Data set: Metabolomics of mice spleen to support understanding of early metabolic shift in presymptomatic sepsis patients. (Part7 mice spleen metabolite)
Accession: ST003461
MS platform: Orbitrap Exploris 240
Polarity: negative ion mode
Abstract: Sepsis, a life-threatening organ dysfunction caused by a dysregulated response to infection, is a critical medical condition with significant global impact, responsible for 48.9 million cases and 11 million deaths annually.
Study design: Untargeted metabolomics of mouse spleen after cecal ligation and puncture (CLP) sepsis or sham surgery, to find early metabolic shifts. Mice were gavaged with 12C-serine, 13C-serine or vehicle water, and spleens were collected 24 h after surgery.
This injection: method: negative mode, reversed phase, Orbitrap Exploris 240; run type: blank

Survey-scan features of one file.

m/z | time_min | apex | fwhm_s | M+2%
679.706 | 12.61 | 3.3e4 | 14 | -
319.890 | 12.61 | 2.8e4 | 11 | -
201.859 | 12.61 | 2.7e4 | 7 | -
129.933 | 12.61 | 2.7e4 | 7 | -
380.922 | 12.62 | 4.7e4 | 208 | -
186.934 | 12.62 | 4.2e4 | 59 | -
464.803 | 12.62 | 3.8e4 | 11 | -
136.892 | 12.62 | 3.7e4 | 7 | -
156.895 | 12.62 | 3.4e4 | 16 | -
355.849 | 12.62 | 3.3e4 | 14 | -
402.851 | 12.62 | 3.1e4 | 11 | -
556.720 | 12.62 | 3.1e4 | 3 | -
494.816 | 12.62 | 2.5e4 | 8 | -
251.938 | 12.63 | 5.0e4 | 39 | -
557.871 | 12.63 | 4.2e4 | 20 | -
327.906 | 12.63 | 3.4e4 | 27 | -
611.717 | 12.63 | 2.8e4 | 15 | -
336.846 | 12.63 | 2.8e4 | 9 | -
206.855 | 12.64 | 4.0e4 | 9 | -
182.902 | 12.64 | 3.8e4 | 28 | -
184.890 | 12.64 | 3.8e4 | 26 | -
208.977 | 12.64 | 3.4e4 | 37 | -
204.974 | 12.64 | 3.3e4 | 22 | -
350.858 | 12.64 | 3.1e4 | 4 | -
426.103 | 12.64 | 3.0e4 | 9 | -
209.928 | 12.64 | 2.4e4 | 6 | -
516.823 | 12.64 | 2.1e4 | 10 | -
172.893 | 12.66 | 3.6e4 | 3 | -
251.915 | 12.66 | 3.3e4 | 11 | -
394.817 | 12.66 | 3.0e4 | 13 | -
130.940 | 12.66 | 2.7e4 | 5 | -
744.784 | 12.66 | 2.3e4 | 6 | -
219.845 | 12.67 | 5.4e4 | 25 | -
582.881 | 12.67 | 3.5e4 | 10 | -
192.890 | 12.67 | 2.9e4 | 5 | -
193.997 | 12.67 | 2.6e4 | 14 | -
189.889 | 12.67 | 2.3e4 | 5 | -
346.864 | 12.68 | 4.2e4 | 44 | -
128.871 | 12.68 | 3.8e4 | 17 | -
155.897 | 12.69 | 4.8e4 | 24 | -
